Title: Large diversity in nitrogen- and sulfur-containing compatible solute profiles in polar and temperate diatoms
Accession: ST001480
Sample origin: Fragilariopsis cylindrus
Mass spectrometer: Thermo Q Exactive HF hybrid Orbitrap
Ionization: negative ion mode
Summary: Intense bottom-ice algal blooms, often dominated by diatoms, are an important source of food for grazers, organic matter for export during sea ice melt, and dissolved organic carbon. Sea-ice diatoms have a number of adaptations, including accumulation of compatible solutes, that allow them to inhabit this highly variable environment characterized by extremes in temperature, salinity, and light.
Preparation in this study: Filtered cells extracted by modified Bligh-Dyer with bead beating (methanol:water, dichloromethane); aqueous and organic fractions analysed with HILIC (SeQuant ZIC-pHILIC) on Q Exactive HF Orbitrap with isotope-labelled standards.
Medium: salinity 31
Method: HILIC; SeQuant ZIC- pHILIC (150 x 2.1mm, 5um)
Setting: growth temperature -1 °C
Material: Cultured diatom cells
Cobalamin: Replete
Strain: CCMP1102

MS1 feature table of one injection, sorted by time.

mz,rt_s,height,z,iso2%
81.045,336,2.4e5,-,-
671.158,337,2.4e5,-,-
61.009,338,1.6e5,-,-
91.021,338,1.2e5,-,-
60.979,339,2.5e5,-,-
128.991,339,1.6e5,-,-
91.039,340,1.9e5,-,-
125.063,340,1.8e5,-,-
336.080,341,2.3e5,-,-
60.975,341,1.8e5,-,-
95.983,345,3.0e5,-,-
61.011,345,1.9e5,-,-
311.169,345,1.7e5,-,-
82.040,346,6.7e5,-,-
60.869,346,6.2e5,-,-
61.115,346,6.0e5,-,-
82.029,346,3.4e5,-,-
227.201,347,1.5e5,-,-
95.979,348,5.4e5,-,-
61.004,349,3.1e5,-,-
227.443,349,2.9e5,-,-
60.957,350,3.3e5,-,-
126.997,352,3.8e5,-,-
214.080,353,2.4e5,-,-
96.984,353,2.3e5,-,-
84.008,353,1.9e5,-,-
61.115,354,6.4e5,-,-
125.352,354,2.8e5,-,-
89.023,354,1.6e5,-,-
60.966,356,6.1e5,-,-
61.027,356,2.9e5,-,-
107.983,356,1.8e5,-,-
91.021,356,1.4e5,-,-
205.159,357,5.9e5,-,-
146.972,357,3.4e5,-,-
111.019,359,6.8e5,-,-
132.056,359,6.4e5,-,-
160.061,359,4.3e5,-,-
120.056,359,4.1e5,-,-
118.040,359,3.2e5,-,-
61.027,359,3.2e5,-,-
102.055,359,1.5e5,-,-
65.013,361,2.8e5,-,-
125.063,362,2.4e5,-,-
124.916,362,2.3e5,-,-
81.045,362,1.9e5,-,-
96.008,362,1.1e5,-,-
124.631,363,2.6e5,-,-
121.051,363,1.9e5,-,-
88.003,363,8.9e4,-,-
60.947,364,4.2e5,-,-
252.986,364,3.6e5,-,-
61.036,364,3.0e5,-,-
125.016,365,4.0e5,-,-
369.061,365,3.1e5,-,-
112.998,365,1.3e5,-,-
227.446,367,2.1e5,-,-
251.994,367,1.7e5,-,-
227.201,367,1.4e5,-,-
671.193,368,3.1e5,-,-
128.990,370,1.6e5,-,-
92.049,371,6.2e5,-,-
108.976,371,3.4e5,-,-
137.043,371,2.3e5,-,-
61.009,371,1.6e5,-,-
124.964,372,4.0e5,-,-
114.935,373,6.6e5,-,-
101.060,373,1.2e5,-,-
60.869,374,3.9e5,-,-
214.081,375,2.5e5,-,-
91.021,375,1.4e5,-,-
61.027,377,3.1e5,-,-
61.005,377,3.1e5,-,-
274.968,377,1.8e5,-,-
146.024,377,1.2e5,-,-
114.055,378,1.5e5,-,-
199.170,378,1.8e5,-,-
61.115,379,5.2e5,-,-
60.869,379,4.7e5,-,-
60.957,379,3.3e5,-,-
213.073,379,2.5e5,-,-
60.975,380,1.5e5,-,-
325.185,380,1.3e5,-,-
339.904,381,1.7e5,-,-
115.075,383,2.0e5,-,-
311.169,384,1.6e5,-,-
89.023,384,1.1e5,-,-
132.056,386,7.2e5,-,-
121.051,386,4.4e5,-,-
123.055,386,4.3e5,-,-
82.029,386,3.3e5,-,-
130.040,386,2.8e5,-,-
172.061,386,1.3e5,-,-
112.998,386,1.1e5,-,-
299.685,387,3.0e5,-,-
154.086,388,2.1e5,-,-
227.445,388,2.0e5,-,-
61.017,388,6.5e5,-,-
171.138,388,2.4e5,-,-
61.027,391,2.7e5,-,-
325.185,392,1.7e5,-,-
392.820,392,1.2e5,-,-
141.000,393,1.7e5,-,-
61.011,393,1.4e5,-,-
178.847,393,1.3e5,-,-
191.019,393,1.2e5,-,-
214.080,395,2.5e5,-,-
227.444,395,2.1e5,-,-
72.992,396,1.3e5,-,-
256.236,397,2.6e5,-,-
85.028,398,3.0e5,-,-
61.027,398,2.4e5,-,-
87.044,398,1.7e5,-,-
224.763,399,2.1e5,-,-
306.678,399,1.0e5,-,-
95.024,399,8.9e4,-,-
157.051,400,1.9e5,-,-
227.202,400,1.4e5,-,-
132.056,401,4.8e5,-,-
120.056,401,3.0e5,-,-
122.035,401,1.6e5,-,-
220.767,401,1.2e5,-,-
75.008,402,3.5e5,-,-
213.074,402,2.1e5,-,-
133.051,402,1.7e5,-,-
302.683,402,1.1e5,-,-
169.098,402,8.7e4,-,-
305.680,403,4.9e5,-,-
61.027,403,3.0e5,-,-
101.060,404,1.7e5,-,-
60.967,405,7.1e5,-,-
82.029,407,6.4e5,-,-
145.051,407,5.7e5,-,-
120.056,407,5.7e5,-,-
111.055,407,5.6e5,-,-
68.013,407,5.5e5,-,-
105.045,407,5.3e5,-,-
86.024,407,4.4e5,-,-
81.045,407,4.3e5,-,-
134.035,407,3.8e5,-,-
65.997,407,3.8e5,-,-
110.035,407,3.7e5,-,-
136.051,407,3.7e5,-,-
130.040,407,3.7e5,-,-
148.051,407,3.5e5,-,-
138.066,407,2.9e5,-,-
214.081,407,2.8e5,-,-
150.066,407,2.8e5,-,-
99.019,407,2.6e5,-,-
96.056,407,2.3e5,-,-
114.019,407,2.2e5,-,-
96.008,407,1.8e5,-,-
112.998,408,1.3e5,-,-
179.056,409,2.4e5,-,-
60.973,409,1.9e5,-,-
222.765,410,2.2e5,-,-
304.680,410,1.7e5,-,-
179.844,411,2.7e5,-,-
181.842,411,2.4e5,-,-
311.169,411,2.0e5,-,-
325.185,411,1.6e5,-,-
61.010,411,1.5e5,-,-
307.678,411,1.4e5,-,-
176.849,411,1.2e5,-,-
61.004,412,2.9e5,-,-
146.045,413,2.6e5,-,-
61.011,415,1.9e5,-,-
73.028,416,1.2e5,-,-
144.957,416,9.9e4,-,-
493.096,418,1.7e5,-,-
306.678,418,1.3e5,-,-
175.061,420,9.7e4,-,-
111.055,420,9.6e4,-,-
61.115,423,5.3e5,-,-
100.984,423,1.4e5,-,-
224.917,423,8.4e4,-,-
60.957,424,2.9e5,-,-
162.840,424,1.6e5,-,-
167.057,425,8.0e4,-,-
221.895,428,1.2e5,-,-
146.024,428,1.1e5,-,-
178.847,428,1.1e5,-,-
447.023,429,1.2e5,-,-
96.984,429,1.0e5,-,-
169.849,430,1.7e5,-,-
206.163,430,1.2e5,-,-
61.017,431,5.1e5,-,-
112.998,431,1.4e5,-,-
220.767,431,1.1e5,-,-
302.683,431,9.9e4,-,-
120.056,432,6.4e5,-,-
105.045,432,5.9e5,-,-
68.013,432,5.9e5,-,-
130.040,432,5.7e5,-,-
136.051,432,5.6e5,-,-
148.051,432,5.2e5,-,-
82.029,432,5.2e5,-,-
163.062,432,5.2e5,-,-
134.035,432,5.0e5,-,-
123.055,432,5.0e5,-,-
150.066,432,4.9e5,-,-
111.055,432,4.9e5,-,-
121.051,432,4.9e5,-,-
186.078,432,4.1e5,-,-
110.035,432,4.1e5,-,-
124.051,432,3.9e5,-,-
118.040,432,3.7e5,-,-
122.035,432,3.7e5,-,-
108.056,432,3.0e5,-,-
107.024,432,2.4e5,-,-
149.046,432,2.4e5,-,-
99.019,432,2.0e5,-,-
177.077,432,1.9e5,-,-
114.019,432,1.3e5,-,-
226.899,433,2.9e5,-,-
60.869,435,4.8e5,-,-
228.897,435,2.6e5,-,-
60.978,435,1.9e5,-,-
114.055,435,1.7e5,-,-
84.008,435,1.4e5,-,-
100.984,435,1.1e5,-,-
72.992,435,9.4e4,-,-
88.003,435,9.1e4,-,-
330.862,436,7.8e4,-,-
81.045,437,4.6e5,-,-
60.957,438,2.5e5,-,-
227.445,438,1.5e5,-,-
332.860,438,1.2e5,-,-
137.940,438,1.0e5,-,-
74.993,439,1.6e5,-,-
141.000,439,1.6e5,-,-
120.056,441,3.7e5,-,-
129.038,441,1.1e5,-,-
114.935,442,3.4e5,-,-
87.008,442,9.2e4,-,-
259.732,443,2.2e5,-,-
89.023,443,1.3e5,-,-
311.169,443,1.2e5,-,-
283.637,443,8.5e4,-,-
252.884,444,4.1e5,-,-
96.976,444,2.5e5,-,-
358.874,444,1.7e5,-,-
115.003,444,8.7e4,-,-
180.826,445,5.4e5,-,-
61.002,445,4.7e5,-,-
194.905,445,1.6e5,-,-
61.006,446,2.0e5,-,-
214.080,446,1.9e5,-,-
87.044,446,1.3e5,-,-
254.882,447,5.4e5,-,-
257.734,447,2.0e5,-,-
356.876,447,1.9e5,-,-
211.786,447,1.2e5,-,-
184.822,448,4.9e5,-,-
160.842,448,2.9e5,-,-
215.781,448,1.1e5,-,-
218.896,449,3.6e5,-,-
346.872,449,1.3e5,-,-
114.019,449,1.1e5,-,-
61.115,450,3.8e5,-,-
123.901,450,2.2e5,-,-
213.784,450,1.9e5,-,-
158.844,450,1.7e5,-,-
82.029,451,1.7e5,-,-
148.051,451,1.4e5,-,-
118.040,451,1.0e5,-,-
61.003,451,2.6e5,-,-
178.815,451,1.7e5,-,-
171.067,451,9.0e4,-,-
175.061,451,7.6e4,-,-
136.891,452,6.8e5,-,-
176.817,452,1.5e5,-,-
61.010,452,1.4e5,-,-
60.975,452,1.2e5,-,-
220.894,453,1.8e5,-,-
256.902,453,1.8e5,-,-
61.027,454,2.7e5,-,-
254.904,454,2.2e5,-,-
136.877,454,2.1e5,-,-
216.898,454,1.8e5,-,-
120.044,454,8.0e4,-,-
101.023,454,6.2e4,-,-
91.021,455,1.2e5,-,-
199.170,456,1.3e5,-,-
101.060,456,7.8e4,-,-
68.013,457,1.1e5,-,-
138.874,458,2.5e5,-,-
154.999,458,1.4e5,-,-
89.023,458,1.3e5,-,-
234.920,459,1.5e5,-,-
163.062,459,1.3e5,-,-
100.039,459,9.7e4,-,-
125.899,459,8.6e4,-,-
60.869,460,3.5e5,-,-
210.954,460,2.7e5,-,-
227.444,460,1.7e5,-,-
306.999,460,1.1e5,-,-
212.951,461,1.3e5,-,-
310.900,461,1.1e5,-,-
228.070,461,9.8e4,-,-
312.898,461,9.5e4,-,-
115.039,461,8.0e4,-,-
96.921,461,7.5e4,-,-
232.922,461,1.4e5,-,-
137.891,461,1.2e5,-,-
187.097,463,9.6e4,-,-
61.036,464,1.6e5,-,-
61.006,464,1.1e5,-,-
88.003,464,9.6e4,-,-
273.101,464,9.2e4,-,-
195.997,465,2.2e5,-,-
61.027,465,2.1e5,-,-
60.979,465,1.8e5,-,-
214.081,465,1.6e5,-,-
148.952,466,7.7e4,-,-
91.029,468,7.3e5,-,-
131.035,468,7.2e5,-,-
171.067,468,7.0e5,-,-
133.051,468,6.9e5,-,-
120.056,468,5.8e5,-,-
121.051,468,5.4e5,-,-
148.051,468,5.3e5,-,-
157.051,468,5.0e5,-,-
130.040,468,4.8e5,-,-
105.045,468,4.4e5,-,-
134.035,468,4.4e5,-,-
136.051,468,4.1e5,-,-
92.024,468,3.8e5,-,-
159.067,468,3.5e5,-,-
150.066,468,3.4e5,-,-
163.062,468,3.4e5,-,-
186.078,468,3.1e5,-,-
172.061,468,3.0e5,-,-
82.029,468,2.5e5,-,-
68.013,468,2.4e5,-,-
151.062,468,2.3e5,-,-
189.077,468,2.1e5,-,-
110.035,468,2.0e5,-,-
149.046,468,1.8e5,-,-
81.045,468,1.6e5,-,-
161.045,468,1.4e5,-,-
114.019,468,1.2e5,-,-
111.019,468,1.1e5,-,-
145.051,469,6.6e5,-,-
124.051,469,1.7e5,-,-
173.082,469,1.7e5,-,-
242.103,469,1.1e5,-,-
130.956,469,9.0e4,-,-
61.010,469,8.5e4,-,-
88.987,470,1.1e5,-,-
74.024,470,9.4e4,-,-
120.044,470,9.3e4,-,-
71.013,470,9.1e4,-,-
196.072,471,9.3e4,-,-
61.017,472,6.3e5,-,-
131.083,472,1.6e5,-,-
101.060,472,9.6e4,-,-
293.176,472,8.8e4,-,-
165.019,473,3.0e5,-,-
143.107,473,1.3e5,-,-
270.075,473,1.2e5,-,-
73.028,473,8.5e4,-,-
100.003,473,6.4e4,-,-
178.071,474,7.1e5,-,-
167.836,474,4.3e5,-,-
213.074,474,1.2e5,-,-
189.088,474,1.2e5,-,-
153.051,474,8.7e4,-,-
173.828,474,8.4e4,-,-
325.184,474,6.4e4,-,-
169.833,475,5.2e5,-,-
171.831,475,2.6e5,-,-
227.443,475,1.3e5,-,-
116.071,477,7.1e5,-,-
102.055,477,3.3e5,-,-
188.092,477,2.8e5,-,-
60.980,477,1.6e5,-,-
141.030,477,6.9e4,-,-
237.124,478,5.9e5,-,-
256.094,478,2.8e5,-,-
136.862,478,2.1e5,-,-
197.995,478,1.7e5,-,-
215.129,478,1.2e5,-,-
60.974,478,1.0e5,-,-
273.102,478,9.7e4,-,-
316.082,478,7.6e4,-,-
60.983,479,6.6e5,-,-
146.045,479,5.7e5,-,-
154.045,479,5.2e5,-,-
61.027,479,1.6e5,-,-
170.833,479,1.5e5,-,-
132.899,479,1.5e5,-,-
96.056,479,6.1e4,-,-
164.035,479,3.3e5,-,-
122.035,479,7.2e4,-,-
309.050,480,4.6e5,-,-
219.098,480,7.0e4,-,-
134.864,481,5.0e5,-,-
179.055,481,4.1e5,-,-
267.074,481,3.2e5,-,-
